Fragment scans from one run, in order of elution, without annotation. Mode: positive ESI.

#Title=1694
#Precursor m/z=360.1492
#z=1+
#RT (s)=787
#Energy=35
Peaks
278.2039 <781>
109.8292 <999>

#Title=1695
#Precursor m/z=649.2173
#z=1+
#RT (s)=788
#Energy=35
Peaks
632.3326 <999>
489.1840 <430>

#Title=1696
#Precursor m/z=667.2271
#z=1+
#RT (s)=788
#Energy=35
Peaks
649.8236 <69>
648.9155 <570>
631.4578 <155>
614.1855 <95>
612.5308 <39>
504.8929 <54>
487.7071 <50>
486.8450 <447>
452.2867 <121>
326.1962 <149>
324.9688 <999>
260.0929 <49>
258.7524 <78>
242.0273 <224>
199.2533 <115>

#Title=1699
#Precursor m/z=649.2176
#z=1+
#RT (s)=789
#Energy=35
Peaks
630.5276 <60>
486.8708 <508>
486.1167 <211>
451.2586 <35>
402.7446 <81>
325.0588 <999>
324.3541 <501>
289.9796 <133>
289.0014 <223>
288.1997 <104>
271.0131 <124>
253.1624 <52>

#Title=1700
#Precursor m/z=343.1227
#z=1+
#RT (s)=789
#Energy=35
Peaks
341.1145 <46>
326.2007 <999>
308.1307 <41>
306.8613 <75>
301.1566 <145>
297.2755 <91>
289.9951 <353>
289.1547 <394>
286.2626 <85>
272.2628 <126>
246.2715 <63>
244.2206 <41>
193.9379 <67>
181.1189 <77>
180.1415 <54>
145.0182 <80>
126.0519 <103>
116.0476 <30>

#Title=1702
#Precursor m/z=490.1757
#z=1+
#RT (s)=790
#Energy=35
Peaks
472.0357 <13>
342.7609 <12>
327.7513 <52>
327.0811 <14>
325.1923 <28>
310.0670 <46>
288.8057 <22>
147.9604 <999>

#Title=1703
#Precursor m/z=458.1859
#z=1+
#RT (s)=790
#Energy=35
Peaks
441.3182 <340>
398.9874 <481>
351.3183 <318>
279.0700 <200>
258.9628 <387>
252.9460 <802>
213.0293 <718>
135.1346 <999>
134.1003 <200>

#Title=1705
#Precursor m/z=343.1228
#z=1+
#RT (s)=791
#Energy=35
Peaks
326.1141 <999>
324.8936 <960>
314.2638 <114>
301.1815 <67>
290.0669 <274>
289.2093 <346>
276.8912 <55>
271.9805 <121>
204.9056 <104>
170.9501 <61>
164.0429 <156>
159.2058 <37>
150.9796 <45>
127.8930 <112>

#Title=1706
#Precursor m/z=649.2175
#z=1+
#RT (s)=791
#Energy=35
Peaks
612.5657 <62>
487.3035 <48>
486.6697 <366>
485.6827 <96>
450.5416 <76>
325.0516 <999>
288.8451 <257>
259.0023 <60>
253.1282 <48>
246.8216 <37>
235.2833 <31>
192.8925 <80>

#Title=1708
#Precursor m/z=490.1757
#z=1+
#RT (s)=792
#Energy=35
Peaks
342.7354 <13>
327.9346 <34>
327.3137 <17>
309.9227 <71>
148.0197 <999>

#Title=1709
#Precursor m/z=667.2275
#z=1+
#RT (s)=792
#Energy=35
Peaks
649.8370 <999>
648.7062 <120>
486.8022 <623>
485.9642 <260>
420.8665 <149>
325.9922 <531>
324.9620 <972>
290.1600 <594>
289.2592 <268>
288.2869 <226>
260.2970 <230>

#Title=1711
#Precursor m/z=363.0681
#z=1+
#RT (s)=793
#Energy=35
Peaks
346.1813 <16>
344.6636 <518>
326.7563 <420>
325.1419 <12>
309.0226 <34>
290.8129 <26>
289.0214 <35>
282.0897 <24>
281.1091 <999>
274.2986 <30>
273.1974 <65>
272.1471 <139>
248.0197 <60>
217.2159 <16>
200.9922 <283>
200.1953 <18>
187.0980 <25>

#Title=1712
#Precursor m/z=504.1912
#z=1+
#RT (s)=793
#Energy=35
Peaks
486.5781 <190>
451.1199 <20>
325.0584 <999>
307.0348 <14>
288.9064 <203>
288.2482 <63>
287.2698 <13>
270.8669 <76>
259.1044 <45>
258.0099 <15>
253.1408 <20>
241.1692 <14>
222.8523 <19>
199.2535 <18>
171.2071 <16>
164.8416 <14>
162.1451 <29>
144.9379 <30>

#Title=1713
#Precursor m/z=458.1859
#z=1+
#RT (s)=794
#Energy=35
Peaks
169.1768 <500>
134.0246 <999>

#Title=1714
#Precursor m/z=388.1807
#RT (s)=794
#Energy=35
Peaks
371.3807 <73>
370.3470 <671>
369.1579 <40>
344.3045 <89>
342.9609 <67>
324.9642 <999>
307.0154 <145>
288.9363 <225>
258.9407 <65>
258.1777 <30>
253.3027 <58>
247.1064 <40>
225.9125 <232>
208.0327 <404>
162.8255 <427>
145.1030 <224>
142.9085 <40>
127.1403 <113>

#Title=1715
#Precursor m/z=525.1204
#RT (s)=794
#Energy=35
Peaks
363.1879 <999>
354.0579 <78>
273.1459 <32>

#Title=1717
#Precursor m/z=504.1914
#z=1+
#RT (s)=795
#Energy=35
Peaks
487.2311 <61>
486.5303 <232>
484.7162 <33>
451.3260 <13>
342.0287 <16>
325.0406 <999>
324.3816 <113>
306.8907 <22>
289.1226 <202>
271.0506 <86>
258.7081 <77>
252.8370 <46>
225.0026 <24>
194.8347 <15>
180.0034 <37>
162.8405 <34>
162.1231 <32>
145.1105 <18>

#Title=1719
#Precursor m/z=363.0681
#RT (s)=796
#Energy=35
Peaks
345.8250 <64>
344.8426 <999>
326.7874 <443>
317.1541 <151>
302.9763 <24>
290.1458 <33>
289.0986 <35>
282.2404 <470>
272.2227 <895>
262.2545 <58>
225.9653 <88>
212.9583 <105>
200.9948 <241>
200.2055 <81>
195.1023 <154>
194.1477 <35>
183.0004 <38>
182.0181 <54>

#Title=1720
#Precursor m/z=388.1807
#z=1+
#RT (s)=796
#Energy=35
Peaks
370.1995 <189>
358.3801 <90>
342.2497 <67>
340.2144 <44>
324.9485 <999>
306.9161 <228>
289.1081 <462>
271.0344 <166>
258.8930 <72>
241.0838 <77>
225.8645 <104>
222.1253 <129>
208.1685 <516>
162.9704 <231>
127.0085 <249>

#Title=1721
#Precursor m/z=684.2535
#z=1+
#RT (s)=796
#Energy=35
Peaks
504.1732 <276>
487.0086 <129>
486.1363 <75>
485.2764 <145>
429.3248 <444>
342.6838 <121>
341.1073 <203>
324.8822 <999>

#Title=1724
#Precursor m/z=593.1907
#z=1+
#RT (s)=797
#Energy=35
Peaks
575.0101 <113>
574.2664 <94>
461.0193 <577>
460.3677 <344>
443.0251 <448>
441.1448 <76>
440.4451 <184>
416.7131 <132>
404.9968 <258>
387.2516 <81>
362.9844 <86>
328.9024 <158>
311.0042 <95>
309.1812 <107>
284.8413 <999>
284.1736 <120>
255.1622 <99>
248.7504 <84>

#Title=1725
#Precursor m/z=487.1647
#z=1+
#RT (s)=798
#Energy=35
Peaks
472.1180 <429>
471.3792 <142>
445.5297 <253>
401.1700 <827>
237.2286 <737>
147.0811 <999>

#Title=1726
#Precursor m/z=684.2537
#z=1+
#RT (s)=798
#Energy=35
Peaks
667.2664 <235>
538.3989 <171>
512.7559 <999>
504.0937 <663>
486.7633 <501>
338.8203 <104>
326.4031 <245>

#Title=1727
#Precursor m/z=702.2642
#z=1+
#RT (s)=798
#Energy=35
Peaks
611.8110 <793>
542.5138 <999>

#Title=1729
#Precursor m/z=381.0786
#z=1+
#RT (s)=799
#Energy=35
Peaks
288.7817 <21>
218.9820 <999>
201.0395 <833>
159.7542 <16>

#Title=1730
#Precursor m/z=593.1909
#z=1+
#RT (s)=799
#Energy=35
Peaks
574.9423 <178>
557.0654 <31>
460.8300 <999>
442.9734 <290>
440.7794 <110>
425.3398 <38>
421.3319 <35>
416.6833 <61>
406.7794 <33>
405.0117 <170>
386.8682 <72>
362.9708 <64>
328.9043 <278>
311.2674 <121>
308.8612 <90>
291.3001 <28>
284.8889 <955>
281.0785 <31>

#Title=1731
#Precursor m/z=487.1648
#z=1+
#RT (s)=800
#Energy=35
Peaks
363.1219 <938>
361.2406 <999>
359.8931 <510>
309.1501 <701>
191.0568 <617>

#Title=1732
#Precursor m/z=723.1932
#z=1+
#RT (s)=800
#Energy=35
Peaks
536.0516 <999>

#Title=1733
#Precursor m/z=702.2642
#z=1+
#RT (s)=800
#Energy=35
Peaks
541.1479 <999>
532.2475 <829>

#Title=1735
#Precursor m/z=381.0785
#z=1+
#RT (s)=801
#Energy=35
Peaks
363.0543 <15>
313.1441 <17>
218.9904 <999>
208.9664 <17>
201.1010 <777>
197.1770 <14>

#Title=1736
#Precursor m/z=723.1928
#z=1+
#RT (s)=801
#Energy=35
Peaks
441.3054 <999>
396.9259 <489>

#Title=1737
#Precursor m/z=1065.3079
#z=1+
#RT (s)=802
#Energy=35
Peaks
919.6403 <999>

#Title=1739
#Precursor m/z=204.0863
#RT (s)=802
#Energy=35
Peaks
186.9901 <101>
185.9898 <877>
183.0210 <35>
167.9148 <999>
161.9908 <66>
158.1425 <174>
156.0322 <276>
150.0509 <72>
145.0389 <286>
143.9185 <140>
138.0513 <234>
127.0675 <32>
126.0195 <488>
114.0283 <586>
96.9949 <54>
95.9315 <168>
84.8903 <85>
59.9046 <389>

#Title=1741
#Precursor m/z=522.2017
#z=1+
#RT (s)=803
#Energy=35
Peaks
504.4537 <261>
502.7794 <175>
486.9895 <373>
486.0974 <450>
390.0045 <93>
342.8517 <999>
324.9518 <629>
306.9255 <220>
288.8776 <824>
252.9337 <400>
247.3084 <169>
168.9627 <197>

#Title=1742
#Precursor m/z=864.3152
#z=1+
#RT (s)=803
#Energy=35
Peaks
702.4932 <999>
437.8715 <779>
408.0746 <365>

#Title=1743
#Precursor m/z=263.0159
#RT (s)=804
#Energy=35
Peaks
246.2361 <92>
245.0928 <999>
227.1298 <652>
216.9738 <238>
209.0300 <148>
203.1261 <172>
202.0256 <56>
201.0350 <80>
199.1085 <71>
182.0049 <46>
165.1048 <137>
147.1057 <804>
146.0649 <47>
134.0494 <202>
129.9911 <244>
129.1311 <295>
100.9727 <52>
84.0356 <136>

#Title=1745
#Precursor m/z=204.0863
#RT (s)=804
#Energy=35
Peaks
187.1019 <128>
186.0343 <999>
168.0190 <903>
162.0878 <78>
158.0518 <315>
156.0671 <196>
150.0720 <51>
145.0981 <266>
144.0169 <159>
138.0389 <173>
126.9693 <51>
126.0498 <512>
113.9141 <632>
96.9524 <45>
95.8615 <172>
84.9971 <95>
84.0185 <39>
59.9046 <380>

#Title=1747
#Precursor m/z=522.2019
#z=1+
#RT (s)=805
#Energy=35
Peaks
504.4479 <180>
503.2951 <243>
486.7139 <999>
324.7951 <766>
298.6826 <149>
294.7095 <180>
258.7964 <250>
223.1023 <479>

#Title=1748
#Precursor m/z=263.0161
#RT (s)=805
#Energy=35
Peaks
246.1080 <158>
245.0560 <830>
233.8981 <39>
227.0558 <681>
217.1994 <82>
209.1758 <225>
203.1424 <129>
202.0647 <42>
201.1728 <71>
199.1754 <78>
165.0901 <118>
147.0641 <999>
133.9251 <129>
129.9914 <424>
129.1332 <389>
120.0542 <51>
105.8777 <30>
84.0491 <154>

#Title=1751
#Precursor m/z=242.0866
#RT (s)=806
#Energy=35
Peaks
225.9359 <155>
224.1092 <999>
223.1098 <286>
214.0336 <318>
212.0871 <985>
206.1831 <331>
200.0310 <358>
198.0921 <389>
196.1988 <375>
195.2031 <203>
194.1361 <213>
182.1974 <107>
180.0738 <110>
152.1654 <116>
146.0016 <146>
136.8874 <114>
98.1342 <122>
97.1280 <136>

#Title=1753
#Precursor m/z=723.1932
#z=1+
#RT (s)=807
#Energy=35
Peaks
704.1700 <386>
599.7443 <771>
561.2199 <305>
556.1806 <527>
551.6210 <958>
543.1162 <235>
501.1292 <696>
407.4695 <999>

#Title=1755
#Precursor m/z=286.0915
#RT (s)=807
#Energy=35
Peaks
123.8911 <999>

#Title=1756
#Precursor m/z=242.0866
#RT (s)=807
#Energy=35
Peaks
225.0903 <96>
223.8863 <999>
214.0900 <154>
211.8985 <474>
206.1216 <91>
199.8959 <151>
198.1045 <392>
197.0930 <95>
189.1255 <63>
187.8667 <66>
179.9022 <215>
163.0287 <60>
152.0248 <347>
145.8777 <60>
129.9186 <68>
127.0673 <56>
98.0202 <93>
96.9415 <88>

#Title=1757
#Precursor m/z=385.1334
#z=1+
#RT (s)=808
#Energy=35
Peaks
375.9766 <31>
367.4483 <150>
366.2283 <86>
349.3641 <53>
341.1102 <43>
325.1586 <196>
322.2935 <48>
294.1958 <49>
277.0219 <47>
265.1354 <122>
205.2448 <36>
204.0015 <165>
192.9686 <999>
168.9738 <55>
157.0703 <81>
147.0245 <75>
139.0070 <52>
129.0676 <79>

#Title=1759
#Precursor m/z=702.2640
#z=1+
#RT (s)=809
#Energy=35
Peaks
570.1089 <999>
509.0788 <858>
379.9695 <437>
276.0291 <798>

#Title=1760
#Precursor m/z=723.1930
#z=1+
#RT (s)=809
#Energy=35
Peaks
704.8929 <999>
633.3842 <391>
539.1080 <351>
407.2825 <434>
381.4351 <883>

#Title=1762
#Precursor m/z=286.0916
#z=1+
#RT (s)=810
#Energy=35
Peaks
123.9146 <999>

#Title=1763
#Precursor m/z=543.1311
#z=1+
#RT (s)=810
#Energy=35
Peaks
382.1918 <111>
381.0649 <999>
364.1703 <62>
363.0894 <507>

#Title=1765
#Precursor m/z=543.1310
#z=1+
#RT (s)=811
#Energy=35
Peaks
381.0627 <999>
363.1332 <467>

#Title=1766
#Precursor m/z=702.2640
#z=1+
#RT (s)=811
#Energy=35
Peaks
576.4454 <395>
570.1900 <999>
556.5937 <87>
552.4343 <96>
539.6996 <63>
522.1865 <72>
504.7289 <69>
489.9520 <145>
438.0712 <173>
194.7961 <63>

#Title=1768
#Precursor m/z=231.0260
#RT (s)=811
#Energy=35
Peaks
214.0191 <476>
213.0556 <851>
203.1263 <381>
202.1750 <173>
194.1887 <99>
188.9394 <276>
187.0384 <96>
184.9926 <286>
170.9497 <999>
169.8528 <402>
163.1270 <119>
152.9623 <320>
146.9350 <259>
112.8954 <103>
111.0630 <712>
86.0623 <130>
83.1019 <175>
70.0127 <753>

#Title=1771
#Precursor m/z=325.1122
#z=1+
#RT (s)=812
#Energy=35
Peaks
314.9782 <13>
307.1808 <59>
288.9401 <273>
288.2397 <100>
270.8599 <123>
269.1466 <215>
268.1150 <999>
258.8468 <48>
252.9408 <33>
247.0063 <20>
222.9656 <12>
212.1727 <26>
162.9986 <125>
146.9044 <23>
144.9316 <87>
130.0697 <11>
126.9261 <47>
97.0049 <12>

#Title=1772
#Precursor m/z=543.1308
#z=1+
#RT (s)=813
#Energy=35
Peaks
381.1398 <999>
363.0230 <388>

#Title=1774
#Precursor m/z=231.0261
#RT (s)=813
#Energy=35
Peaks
213.0312 <863>
212.2456 <223>
203.1401 <384>
202.1329 <131>
194.8977 <142>
188.7910 <92>
187.0350 <361>
185.0797 <591>
171.1798 <504>
169.9572 <82>
161.0813 <91>
154.8636 <111>
152.9656 <174>
147.0076 <190>
130.0232 <74>
110.9636 <806>
99.0197 <75>
69.9487 <999>

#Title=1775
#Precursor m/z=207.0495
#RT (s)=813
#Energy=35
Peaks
191.0294 <96>
189.9866 <113>
189.0723 <999>
178.9171 <359>
177.0835 <47>
176.1184 <56>
171.9930 <74>
170.9790 <70>
170.0591 <45>
160.8160 <434>
151.0069 <181>
147.0293 <149>
144.9596 <47>
142.8720 <114>
133.0820 <176>
131.0397 <96>
128.8987 <179>
126.9973 <323>

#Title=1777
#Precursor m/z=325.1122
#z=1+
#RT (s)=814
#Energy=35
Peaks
307.1028 <37>
288.8981 <159>
288.1773 <27>
271.0437 <62>
269.2079 <222>
268.1923 <999>
259.0052 <16>
258.2817 <13>
253.1713 <11>
212.0895 <33>
162.9128 <72>
147.0885 <26>
144.9555 <38>
130.0179 <10>
127.0242 <24>

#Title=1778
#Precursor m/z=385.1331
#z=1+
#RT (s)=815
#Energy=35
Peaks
377.7754 <111>
369.3664 <255>
368.1517 <480>
351.3748 <311>
339.9542 <85>
315.1850 <92>
298.2406 <80>
258.2085 <82>
224.1701 <467>
212.9167 <106>
206.9521 <127>
204.0132 <999>
193.9953 <322>
193.0204 <325>
186.1217 <142>
158.1540 <112>
147.9308 <78>
125.9516 <157>

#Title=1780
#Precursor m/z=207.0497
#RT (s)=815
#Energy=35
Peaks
198.1427 <50>
190.1105 <103>
188.9772 <999>
178.9760 <354>
175.9991 <60>
171.9968 <86>
171.1439 <82>
165.0962 <38>
160.8054 <502>
151.0006 <195>
146.8434 <117>
145.1182 <43>
142.9648 <151>
132.9803 <69>
130.9581 <103>
129.1009 <90>
126.9716 <400>
118.9561 <45>

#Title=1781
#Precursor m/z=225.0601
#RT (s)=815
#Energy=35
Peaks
216.0307 <107>
214.8262 <78>
209.0838 <490>
207.9631 <386>
207.0479 <999>
204.0565 <112>
197.0792 <227>
189.9015 <362>
189.0822 <276>
183.0808 <56>
163.0129 <59>
161.1120 <78>
147.1004 <260>
141.0271 <52>
110.0044 <64>
104.9171 <366>
100.0163 <71>
81.0313 <47>

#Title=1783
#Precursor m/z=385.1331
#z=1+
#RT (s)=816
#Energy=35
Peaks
369.0551 <48>
367.9125 <107>
353.8546 <19>
332.9822 <21>
289.1505 <54>
235.1488 <33>
224.0489 <74>
206.1315 <94>
204.0517 <999>
194.1222 <213>
192.9665 <190>
174.9064 <28>
168.1227 <43>
157.0707 <21>
146.9919 <61>
139.9436 <20>
137.9586 <46>
132.8870 <30>

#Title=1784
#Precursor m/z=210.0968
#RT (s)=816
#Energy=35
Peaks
192.9635 <999>
164.0246 <13>
134.0115 <12>

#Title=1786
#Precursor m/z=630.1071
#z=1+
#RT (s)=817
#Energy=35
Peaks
585.5493 <17>
438.0427 <759>
420.2325 <13>
394.1103 <999>
363.9050 <12>
348.1370 <11>

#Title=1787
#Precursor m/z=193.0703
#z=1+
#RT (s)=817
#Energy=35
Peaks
176.0496 <441>
165.8917 <77>
165.0370 <34>
157.9750 <999>
155.1042 <23>
152.0605 <22>
149.9579 <26>
147.8999 <908>
147.1488 <338>
140.8235 <13>
140.1497 <25>
123.0815 <22>
122.1651 <28>
119.0515 <19>
116.1324 <16>
110.0277 <13>
99.0661 <36>
60.0714 <21>

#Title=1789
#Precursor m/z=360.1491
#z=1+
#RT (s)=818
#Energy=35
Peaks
343.0456 <468>
342.1974 <621>
324.9386 <999>
324.3192 <235>
323.2845 <53>
317.9633 <71>
313.9284 <148>
307.0496 <35>
288.8034 <98>
276.7167 <122>
273.2533 <64>
263.1302 <39>
243.9754 <84>
231.0748 <79>
205.9738 <36>
188.9600 <58>
163.0199 <34>
126.9930 <41>

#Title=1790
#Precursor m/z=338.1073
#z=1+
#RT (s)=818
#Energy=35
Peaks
321.0597 <15>
320.1823 <71>
319.3469 <20>
310.1849 <29>
303.2590 <15>
296.1335 <13>
292.1248 <12>
262.9718 <18>
234.9840 <13>
218.2315 <11>
205.1631 <13>
193.0469 <19>
145.9752 <999>
100.0720 <23>

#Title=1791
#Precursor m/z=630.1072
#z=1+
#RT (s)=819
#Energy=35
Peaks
611.7535 <18>
585.4153 <22>
437.9739 <682>
419.9797 <22>
394.1041 <999>
348.0292 <16>
321.1343 <12>

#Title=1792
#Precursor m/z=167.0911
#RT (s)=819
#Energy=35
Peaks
150.0155 <45>
149.0063 <999>
147.0194 <13>
138.9849 <43>
130.9750 <192>
125.0054 <27>
122.9394 <18>
120.9536 <43>
106.9620 <27>
75.0041 <12>

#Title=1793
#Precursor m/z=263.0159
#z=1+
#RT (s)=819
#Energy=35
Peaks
256.7705 <257>
255.8078 <768>
248.9039 <539>
247.9966 <414>
247.0121 <999>
246.1640 <685>
234.2852 <314>
229.2007 <405>
223.2751 <260>
219.0770 <351>
208.1459 <400>
205.1213 <480>
200.9371 <683>
189.0678 <407>
147.9040 <752>
130.9604 <419>
130.1487 <801>
97.0666 <471>

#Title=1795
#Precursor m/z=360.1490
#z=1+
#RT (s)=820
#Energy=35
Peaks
343.0864 <262>
342.4049 <727>
340.9464 <40>
324.9139 <999>
324.1919 <197>
307.2509 <40>
301.1984 <29>
288.8467 <163>
276.1935 <41>
263.3073 <46>
258.9143 <38>
243.9785 <26>
243.2684 <68>
180.0873 <79>
162.8735 <68>
144.9698 <35>
144.1074 <35>
126.8971 <57>

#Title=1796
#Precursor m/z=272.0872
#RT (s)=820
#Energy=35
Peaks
254.0208 <676>
236.0729 <24>
226.0078 <672>
155.9480 <999>
110.0121 <184>

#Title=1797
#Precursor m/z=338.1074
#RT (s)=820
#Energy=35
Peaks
321.2354 <19>
320.1526 <61>
319.1718 <17>
303.2910 <25>
296.2034 <13>
278.1503 <20>
232.1855 <13>
204.9781 <24>
204.1077 <11>
192.9876 <14>
145.9486 <999>
99.9318 <32>

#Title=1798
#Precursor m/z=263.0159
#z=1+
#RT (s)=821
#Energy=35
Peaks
249.1052 <62>
247.1111 <114>
246.0686 <999>
236.1742 <97>
228.9713 <44>
228.1908 <602>
227.1564 <90>
222.2670 <145>
218.1388 <173>
210.0187 <85>
186.0877 <47>
183.0580 <70>
173.9641 <64>
170.1461 <62>
147.1311 <174>
133.9404 <36>
129.9228 <315>
85.0087 <70>

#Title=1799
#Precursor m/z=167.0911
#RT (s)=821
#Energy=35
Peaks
150.0595 <99>
148.9535 <999>
146.9138 <15>
138.9797 <179>
137.0653 <10>
130.9031 <200>
125.0005 <67>
123.1250 <43>
120.8571 <97>
112.8624 <25>
110.9421 <61>
109.0471 <22>
107.0355 <72>
69.0093 <26>

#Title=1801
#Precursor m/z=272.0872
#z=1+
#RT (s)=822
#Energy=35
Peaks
254.0114 <669>
236.0073 <30>
226.0555 <644>
156.0150 <999>
110.0331 <167>

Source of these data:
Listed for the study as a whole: Petroselinum crispum, blank sample
MS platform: LTQ-FT (Thermo Fisher Scientific)
This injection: cultivar: Paramount; organism: Petroselinum crispum; tissue: shoot; treatment: greenhouse grown
Title: LC-MS analysis of parsley
Accession: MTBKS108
